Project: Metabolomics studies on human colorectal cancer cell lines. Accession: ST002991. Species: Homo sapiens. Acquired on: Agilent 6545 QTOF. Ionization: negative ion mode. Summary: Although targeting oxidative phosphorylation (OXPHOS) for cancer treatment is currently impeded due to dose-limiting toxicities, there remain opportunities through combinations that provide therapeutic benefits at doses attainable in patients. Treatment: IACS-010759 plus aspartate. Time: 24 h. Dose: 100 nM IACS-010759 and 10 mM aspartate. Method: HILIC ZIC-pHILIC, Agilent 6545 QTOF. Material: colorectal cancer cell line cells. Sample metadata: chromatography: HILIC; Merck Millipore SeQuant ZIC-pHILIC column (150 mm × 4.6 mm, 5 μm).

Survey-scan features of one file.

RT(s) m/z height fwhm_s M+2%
220 763.560 3.8e4 66 -
223 370.332 1.2e4 38 -
227 311.188 1.3e4 14 -
231 230.986 1.6e4 142 -
233 209.094 2.0e4 18 -
243 716.554 1.3e4 9 -
248 242.176 2.6e5 20 -
248 242.194 1.3e5 20 -
251 544.966 1.1e4 583 -
258 444.972 1.3e4 196 -
260 239.139 1.4e4 83 -
262 228.178 3.9e4 11 -
263 228.160 7.8e4 11 -
264 297.189 4.1e4 11 -
264 341.159 2.6e4 11 -
264 341.182 1.3e4 11 -
264 297.170 8.6e4 11 -
268 337.926 1.4e4 271 -
270 394.975 1.3e4 181 -
271 981.995 9.6e5 719 -
272 241.144 8.7e4 5 -
272 214.144 8.4e4 5 -
272 214.163 4.1e4 5 -
272 303.145 2.7e4 5 -
272 303.164 1.3e4 6 -
272 237.124 9.1e4 13 -
272 237.143 4.5e4 11 -
272 241.162 4.4e4 5 -
272 236.093 3.2e4 4 -
272 211.097 1.7e4 6 -
272 289.129 1.7e4 4 -
272 236.112 1.6e4 5 -
272 61.998 1.5e4 117 -
273 202.108 5.1e4 4 -
273 202.126 2.6e4 4 -
274 61.989 2.8e4 121 -
274 243.159 2.5e4 3 -
283 120.901 4.4e4 115 -
284 120.914 2.2e4 112 -
285 118.904 1.3e5 114 -
